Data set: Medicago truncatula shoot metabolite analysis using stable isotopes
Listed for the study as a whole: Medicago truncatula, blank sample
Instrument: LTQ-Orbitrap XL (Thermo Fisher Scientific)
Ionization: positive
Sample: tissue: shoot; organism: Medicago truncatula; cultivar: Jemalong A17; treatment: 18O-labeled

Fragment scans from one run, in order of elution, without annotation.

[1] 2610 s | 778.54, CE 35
255.10 (I=6);
268.48 (I=6);
406.27 (I=11);
425.20 (I=7);
455.39 (I=11);
456.74 (I=13);
473.32 (I=7);
478.44 (I=24);
479.44 (I=6);
490.52 (I=8);
491.88 (I=12);
498.23 (I=13);
500.50 (I=100);
502.53 (I=23);
504.22 (I=9);
518.28 (I=36);
523.59 (I=11);
533.50 (I=9);
587.51 (I=6);
593.72 (I=7);
595.33 (I=13);
597.29 (I=7);
616.02 (I=8);
634.39 (I=12);
637.66 (I=16);
638.97 (I=17);
649.49 (I=33);
650.46 (I=20);
700.85 (I=7);
719.90 (I=10);
724.47 (I=6);
735.20 (I=29);
741.47 (I=12);
742.63 (I=13);
760.48 (I=66);
762.53 (I=6)

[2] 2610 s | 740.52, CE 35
599.45 (I=100)

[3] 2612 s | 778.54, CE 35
229.13 (I=6);
307.31 (I=4);
308.57 (I=4);
319.43 (I=9);
383.59 (I=3);
424.46 (I=4);
431.20 (I=4);
453.53 (I=9);
455.32 (I=6);
470.81 (I=4);
472.90 (I=4);
478.38 (I=9);
485.81 (I=6);
498.43 (I=15);
500.46 (I=100);
502.11 (I=4);
518.40 (I=23);
555.43 (I=7);
561.48 (I=4);
575.67 (I=6);
577.51 (I=4);
602.65 (I=8);
618.51 (I=5);
621.42 (I=3);
637.52 (I=6);
649.85 (I=28);
650.53 (I=7);
700.72 (I=7);
701.47 (I=5);
719.68 (I=7);
734.93 (I=13);
735.57 (I=32);
746.45 (I=5);
759.37 (I=22);
760.61 (I=11);
778.55 (I=9)

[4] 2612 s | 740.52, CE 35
599.50 (I=100)

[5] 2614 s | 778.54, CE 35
320.58 (I=9);
355.67 (I=10);
419.55 (I=14);
455.36 (I=29);
478.48 (I=28);
479.60 (I=14);
499.43 (I=9);
500.52 (I=100);
502.33 (I=17);
509.58 (I=11);
518.45 (I=69);
519.67 (I=12);
521.75 (I=13);
522.45 (I=10);
575.63 (I=10);
576.85 (I=11);
618.22 (I=17);
637.68 (I=30);
638.32 (I=11);
649.66 (I=12);
650.48 (I=8);
677.80 (I=16);
700.62 (I=8);
703.45 (I=8);
704.58 (I=13);
715.66 (I=10);
718.73 (I=13);
719.62 (I=13);
732.48 (I=9);
735.26 (I=26);
743.56 (I=15);
744.59 (I=8);
757.45 (I=16);
758.46 (I=17);
760.18 (I=27);
761.07 (I=33)

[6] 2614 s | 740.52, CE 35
599.44 (I=100)

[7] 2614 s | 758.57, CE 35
298.83 (I=15);
348.62 (I=17);
351.42 (I=16);
381.47 (I=17);
465.34 (I=36);
473.94 (I=27);
478.59 (I=65);
479.60 (I=70);
496.16 (I=24);
496.93 (I=27);
497.53 (I=53);
498.41 (I=42);
502.98 (I=100);
503.66 (I=92);
521.46 (I=13);
535.42 (I=45);
536.32 (I=39);
561.60 (I=15);
569.50 (I=30);
575.63 (I=30);
576.73 (I=24);
605.13 (I=28);
617.19 (I=36);
618.41 (I=73);
642.66 (I=14);
662.89 (I=23);
669.56 (I=14);
696.89 (I=14);
700.60 (I=15);
714.73 (I=30);
715.53 (I=25);
716.23 (I=13);
724.35 (I=18);
739.16 (I=22);
741.87 (I=22);
742.84 (I=33)

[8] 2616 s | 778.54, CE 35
288.31 (I=7);
397.28 (I=14);
455.51 (I=23);
478.26 (I=41);
481.66 (I=14);
490.94 (I=11);
496.73 (I=7);
500.46 (I=100);
502.59 (I=20);
503.93 (I=15);
518.31 (I=50);
521.47 (I=40);
523.25 (I=20);
561.74 (I=7);
588.43 (I=7);
606.33 (I=9);
635.57 (I=8);
637.97 (I=36);
638.87 (I=17);
640.40 (I=16);
649.82 (I=55);
650.80 (I=15);
659.61 (I=7);
679.70 (I=7);
689.33 (I=15);
690.39 (I=13);
700.22 (I=7);
707.27 (I=8);
721.56 (I=13);
735.25 (I=28);
739.64 (I=9);
742.50 (I=18);
744.16 (I=8);
759.57 (I=39);
760.50 (I=26);
763.84 (I=11)

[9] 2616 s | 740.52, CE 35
599.51 (I=100)

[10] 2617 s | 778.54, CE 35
241.13 (I=8);
272.05 (I=13);
319.48 (I=14);
438.19 (I=26);
444.83 (I=11);
455.50 (I=13);
457.73 (I=8);
478.28 (I=29);
493.23 (I=10);
498.51 (I=14);
500.42 (I=100);
503.40 (I=9);
518.50 (I=36);
522.05 (I=12);
523.37 (I=12);
534.49 (I=13);
595.63 (I=8);
599.54 (I=16);
604.73 (I=7);
632.42 (I=7);
634.65 (I=10);
649.66 (I=39);
650.44 (I=19);
683.61 (I=16);
712.12 (I=12);
719.10 (I=15);
720.33 (I=18);
724.80 (I=10);
726.14 (I=15);
732.46 (I=10);
734.62 (I=17);
735.43 (I=32);
749.56 (I=18);
758.46 (I=7);
759.98 (I=25);
760.66 (I=7)

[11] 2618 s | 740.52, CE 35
599.47 (I=100)

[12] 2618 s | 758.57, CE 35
243.44 (I=6);
364.95 (I=9);
367.96 (I=8);
383.22 (I=7);
404.12 (I=7);
465.41 (I=43);
466.40 (I=9);
478.41 (I=5);
487.32 (I=7);
496.52 (I=45);
497.50 (I=31);
498.42 (I=6);
501.50 (I=5);
502.82 (I=24);
503.50 (I=35);
535.49 (I=100);
536.54 (I=11);
576.49 (I=13);
590.28 (I=9);
597.79 (I=4);
606.92 (I=13);
616.77 (I=9);
617.59 (I=9);
632.48 (I=8);
648.66 (I=9);
673.53 (I=8);
685.42 (I=7);
701.10 (I=13);
703.52 (I=5);
715.46 (I=8);
716.42 (I=12);
728.57 (I=6);
741.56 (I=19);
742.49 (I=7);
743.60 (I=8);
751.01 (I=7)

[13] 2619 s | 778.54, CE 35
352.33 (I=8);
361.30 (I=14);
405.56 (I=12);
442.34 (I=15);
455.24 (I=35);
465.17 (I=11);
478.51 (I=55);
479.32 (I=35);
485.33 (I=9);
487.55 (I=8);
488.54 (I=8);
498.58 (I=15);
500.33 (I=100);
502.47 (I=32);
503.27 (I=22);
517.73 (I=27);
518.46 (I=44);
520.60 (I=11);
573.67 (I=9);
595.72 (I=9);
627.85 (I=15);
635.15 (I=12);
636.72 (I=18);
649.45 (I=63);
650.26 (I=41);
682.84 (I=11);
700.65 (I=8);
701.48 (I=11);
719.56 (I=18);
733.71 (I=17);
734.85 (I=9);
735.49 (I=14);
742.65 (I=15);
743.83 (I=10);
759.53 (I=41);
760.58 (I=24)

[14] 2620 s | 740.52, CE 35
599.49 (I=100)

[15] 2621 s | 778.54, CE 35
345.40 (I=7);
367.40 (I=6);
429.33 (I=5);
443.33 (I=6);
455.43 (I=20);
460.17 (I=6);
467.29 (I=7);
478.50 (I=7);
498.49 (I=23);
500.43 (I=100);
502.47 (I=54);
503.56 (I=10);
504.52 (I=6);
518.05 (I=59);
518.76 (I=9);
534.51 (I=6);
571.39 (I=7);
595.65 (I=7);
617.60 (I=5);
621.13 (I=6);
634.45 (I=6);
635.89 (I=5);
637.81 (I=23);
649.49 (I=27);
650.13 (I=14);
666.21 (I=6);
700.92 (I=5);
713.30 (I=6);
717.85 (I=6);
719.53 (I=20);
735.13 (I=41);
735.73 (I=10);
741.44 (I=5);
758.98 (I=10);
759.93 (I=33);
761.49 (I=9)

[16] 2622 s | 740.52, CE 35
599.49 (I=100)

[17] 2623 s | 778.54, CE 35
282.58 (I=8);
307.68 (I=9);
366.16 (I=7);
370.35 (I=7);
429.28 (I=12);
444.23 (I=8);
455.24 (I=47);
478.55 (I=27);
479.39 (I=16);
498.35 (I=27);
500.33 (I=100);
502.67 (I=11);
503.48 (I=17);
504.27 (I=9);
518.46 (I=73);
520.53 (I=11);
522.06 (I=23);
529.77 (I=9);
533.29 (I=8);
535.22 (I=7);
595.70 (I=10);
634.91 (I=11);
636.68 (I=11);
637.80 (I=37);
638.84 (I=29);
649.61 (I=89);
650.32 (I=26);
661.33 (I=19);
662.28 (I=8);
680.77 (I=14);
700.69 (I=26);
716.46 (I=10);
735.39 (I=29);
757.74 (I=34);
759.81 (I=29);
760.54 (I=16)

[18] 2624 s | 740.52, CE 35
599.44 (I=100)

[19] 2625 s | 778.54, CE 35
272.35 (I=12);
342.62 (I=19);
455.35 (I=39);
466.36 (I=15);
472.71 (I=23);
478.48 (I=25);
479.61 (I=36);
483.30 (I=17);
498.29 (I=26);
500.50 (I=100);
502.35 (I=49);
518.28 (I=65);
520.50 (I=12);
521.61 (I=27);
533.93 (I=17);
534.67 (I=29);
551.61 (I=17);
595.50 (I=12);
616.22 (I=13);
634.74 (I=12);
637.64 (I=13);
638.64 (I=25);
648.02 (I=11);
649.73 (I=75);
650.63 (I=20);
657.54 (I=23);
679.66 (I=17);
697.46 (I=13);
700.89 (I=12);
719.76 (I=12);
738.49 (I=13);
747.69 (I=16);
751.57 (I=17);
758.48 (I=16);
759.62 (I=34);
760.32 (I=57)

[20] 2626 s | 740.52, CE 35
599.50 (I=100)

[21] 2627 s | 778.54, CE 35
247.29 (I=9);
290.32 (I=8);
344.04 (I=16);
455.19 (I=19);
461.56 (I=10);
463.44 (I=7);
478.65 (I=65);
479.40 (I=14);
484.70 (I=9);
498.43 (I=13);
499.21 (I=7);
500.49 (I=100);
502.57 (I=19);
505.68 (I=7);
518.36 (I=34);
521.61 (I=12);
522.62 (I=8);
536.37 (I=8);
593.68 (I=7);
616.75 (I=11);
634.88 (I=14);
638.11 (I=14);
649.58 (I=56);
650.44 (I=34);
664.23 (I=13);
688.40 (I=10);
697.41 (I=15);
700.60 (I=7);
718.91 (I=13);
722.61 (I=8);
732.09 (I=13);
734.54 (I=19);
746.60 (I=13);
758.33 (I=9);
759.43 (I=17);
760.41 (I=16)

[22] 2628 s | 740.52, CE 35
599.47 (I=100)

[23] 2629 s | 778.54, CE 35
313.40 (I=11);
351.09 (I=10);
362.26 (I=10);
383.40 (I=13);
435.51 (I=12);
455.38 (I=21);
478.40 (I=86);
485.19 (I=18);
496.12 (I=9);
497.44 (I=18);
498.23 (I=9);
500.43 (I=100);
502.44 (I=33);
503.23 (I=10);
509.16 (I=12);
518.46 (I=57);
533.23 (I=10);
534.81 (I=9);
557.80 (I=12);
615.82 (I=23);
618.55 (I=9);
632.99 (I=27);
634.61 (I=18);
636.44 (I=8);
637.79 (I=28);
647.21 (I=13);
648.99 (I=12);
649.93 (I=35);
650.57 (I=60);
680.57 (I=17);
689.87 (I=10);
697.22 (I=36);
719.58 (I=13);
722.44 (I=12);
735.03 (I=57);
760.66 (I=13)

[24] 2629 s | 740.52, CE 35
599.45 (I=100)

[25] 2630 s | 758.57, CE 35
241.12 (I=7);
291.60 (I=10);
317.24 (I=6);
354.95 (I=9);
383.55 (I=5);
389.35 (I=11);
423.64 (I=7);
431.33 (I=12);
454.40 (I=7);
465.38 (I=100);
466.47 (I=17);
479.54 (I=7);
496.57 (I=45);
500.52 (I=8);
502.74 (I=26);
503.63 (I=9);
519.15 (I=5);
535.22 (I=86);
536.27 (I=24);
575.48 (I=7);
585.15 (I=21);
599.74 (I=13);
611.76 (I=11);
613.67 (I=6);
658.70 (I=8);
673.24 (I=5);
697.44 (I=13);
703.45 (I=9);
710.65 (I=8);
713.08 (I=5);
721.35 (I=12);
734.58 (I=5);
736.35 (I=33);
739.41 (I=40);
740.34 (I=5);
741.48 (I=22)

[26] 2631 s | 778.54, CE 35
447.81 (I=24);
455.56 (I=15);
478.42 (I=61);
479.38 (I=33);
485.39 (I=34);
486.02 (I=14);
487.56 (I=17);
498.51 (I=19);
500.35 (I=83);
502.48 (I=27);
503.53 (I=25);
507.61 (I=13);
509.57 (I=28);
518.10 (I=75);
521.54 (I=16);
595.78 (I=21);
602.78 (I=20);
616.12 (I=14);
637.41 (I=16);
638.64 (I=18);
649.81 (I=100);
669.83 (I=28);
678.31 (I=17);
694.06 (I=26);
697.24 (I=18);
697.91 (I=19);
701.19 (I=13);
716.72 (I=13);
735.15 (I=78);
737.08 (I=20);
748.48 (I=15);
755.95 (I=36);
758.89 (I=14);
760.02 (I=22);
760.80 (I=31);
761.48 (I=21)

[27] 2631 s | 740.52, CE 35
599.50 (I=100)

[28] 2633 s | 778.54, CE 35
255.25 (I=30);
275.30 (I=16);
319.13 (I=31);
341.62 (I=34);
344.67 (I=19);
368.87 (I=27);
396.88 (I=16);
455.32 (I=100);
461.50 (I=19);
478.30 (I=84);
479.66 (I=30);
485.76 (I=45);
498.60 (I=31);
500.37 (I=67);
502.45 (I=80);
504.45 (I=24);
511.74 (I=36);
518.51 (I=47);
533.34 (I=24);
534.30 (I=17);
595.37 (I=40);
603.40 (I=16);
616.34 (I=16);
631.58 (I=16);
634.71 (I=69);
637.43 (I=33);
649.51 (I=55);
665.55 (I=44);
677.81 (I=27);
680.67 (I=26);
700.31 (I=19);
719.53 (I=43);
732.47 (I=33);
734.94 (I=39);
759.65 (I=56);
760.69 (I=29)

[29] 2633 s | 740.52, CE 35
599.51 (I=100)

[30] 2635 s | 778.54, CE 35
375.52 (I=11);
455.34 (I=67);
467.34 (I=14);
478.44 (I=65);
479.55 (I=15);
483.17 (I=12);
485.47 (I=13);
486.52 (I=29);
498.36 (I=21);
500.36 (I=63);
502.41 (I=32);
503.49 (I=25);
504.62 (I=17);
518.43 (I=32);
523.45 (I=18);
533.35 (I=15);
616.43 (I=12);
618.56 (I=13);
635.00 (I=28);
635.83 (I=14);
637.25 (I=17);
649.54 (I=40);
650.42 (I=39);
666.22 (I=20);
677.67 (I=10);
691.53 (I=13);
696.58 (I=100);
697.70 (I=11);
705.06 (I=19);
718.80 (I=18);
719.51 (I=12);
735.00 (I=16);
744.61 (I=13);
757.29 (I=19);
759.59 (I=45);
760.72 (I=15)

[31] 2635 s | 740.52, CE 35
599.47 (I=100)

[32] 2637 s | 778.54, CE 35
245.20 (I=9);
341.51 (I=11);
419.33 (I=11);
455.29 (I=40);
478.44 (I=26);
479.38 (I=11);
485.55 (I=15);
500.32 (I=91);
502.48 (I=17);
503.36 (I=23);
518.44 (I=78);
519.68 (I=13);
521.99 (I=22);
523.55 (I=8);
533.63 (I=16);
534.68 (I=11);
557.75 (I=12);
578.05 (I=13);
589.55 (I=11);
595.77 (I=22);
598.52 (I=12);
605.02 (I=13);
613.84 (I=12);
616.04 (I=14);
637.44 (I=10);
649.63 (I=100);
650.54 (I=35);
696.45 (I=9);
697.07 (I=27);
697.80 (I=19);
719.68 (I=8);
731.66 (I=10);
734.95 (I=64);
735.73 (I=8);
745.46 (I=8);
759.79 (I=32)

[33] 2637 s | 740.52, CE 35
599.45 (I=100)

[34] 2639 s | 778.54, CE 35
270.87 (I=13);
455.20 (I=31);
478.45 (I=58);
485.09 (I=20);
486.27 (I=11);
498.17 (I=22);
498.81 (I=10);
500.36 (I=83);
502.39 (I=31);
518.55 (I=100);
521.52 (I=17);
522.33 (I=10);
534.48 (I=16);
559.64 (I=11);
567.50 (I=12);
599.64 (I=26);
605.62 (I=22);
606.59 (I=13);
616.45 (I=25);
625.66 (I=9);
637.67 (I=33);
649.50 (I=46);
650.15 (I=75);
680.54 (I=18);
688.27 (I=21);
690.91 (I=10);
696.33 (I=28);
697.05 (I=37);
714.61 (I=11);
717.74 (I=10);
718.98 (I=38);
733.38 (I=10);
734.75 (I=14);
735.55 (I=26);
759.71 (I=26);
760.56 (I=57)

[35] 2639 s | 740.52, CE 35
599.48 (I=100)

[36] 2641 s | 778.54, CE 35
319.26 (I=27);
333.17 (I=12);
337.43 (I=12);
442.16 (I=13);
454.50 (I=10);
455.35 (I=30);
467.64 (I=12);
478.53 (I=36);
479.71 (I=14);
485.22 (I=13);
486.21 (I=20);
500.44 (I=95);
502.39 (I=20);
518.46 (I=83);
521.25 (I=23);
522.30 (I=18);
523.49 (I=10);
534.61 (I=17);
595.55 (I=13);
607.02 (I=15);
615.93 (I=78);
634.03 (I=27);
635.15 (I=18);
649.80 (I=100);
665.40 (I=19);
672.59 (I=10);
688.12 (I=12);
696.28 (I=37);
717.42 (I=20);
719.22 (I=22);
720.73 (I=12);
735.35 (I=46);
741.77 (I=21);
745.45 (I=27);
759.24 (I=10);
761.12 (I=13)

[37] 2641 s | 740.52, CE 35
599.49 (I=100)

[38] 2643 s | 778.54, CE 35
433.73 (I=22);
441.43 (I=19);
455.21 (I=34);
460.28 (I=11);
465.29 (I=13);
477.31 (I=9);
478.48 (I=30);
485.31 (I=27);
490.96 (I=14);
500.47 (I=100);
502.59 (I=50);
504.24 (I=10);
518.29 (I=79);
520.42 (I=11);
557.58 (I=9);
560.44 (I=16);
566.27 (I=22);
568.48 (I=13);
576.78 (I=10);
589.59 (I=9);
615.35 (I=20);
616.30 (I=24);
634.56 (I=13);
649.88 (I=76);
650.51 (I=28);
679.50 (I=16);
692.73 (I=23);
697.31 (I=56);
700.67 (I=25);
718.16 (I=9);
719.61 (I=21);
726.93 (I=11);
734.88 (I=20);
738.55 (I=9);
758.41 (I=12);
760.35 (I=39)

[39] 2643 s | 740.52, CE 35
599.56 (I=100)

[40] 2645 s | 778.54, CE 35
303.56 (I=9);
316.70 (I=7);
438.39 (I=15);
444.50 (I=7);
455.31 (I=7);
478.57 (I=30);
485.78 (I=17);
493.62 (I=7);
496.80 (I=10);
500.44 (I=100);
502.43 (I=37);
503.38 (I=9);
504.55 (I=10);
507.36 (I=9);
515.51 (I=7);
518.54 (I=50);
522.00 (I=14);
576.96 (I=8);
595.14 (I=7);
603.45 (I=7);
606.37 (I=11);
615.38 (I=8);
616.26 (I=13);
637.73 (I=30);
638.98 (I=20);
649.65 (I=28);
665.62 (I=10);
686.86 (I=7);
696.61 (I=7);
697.65 (I=11);
713.29 (I=9);
719.36 (I=9);
733.46 (I=9);
735.32 (I=15);
759.07 (I=14);
760.44 (I=19)
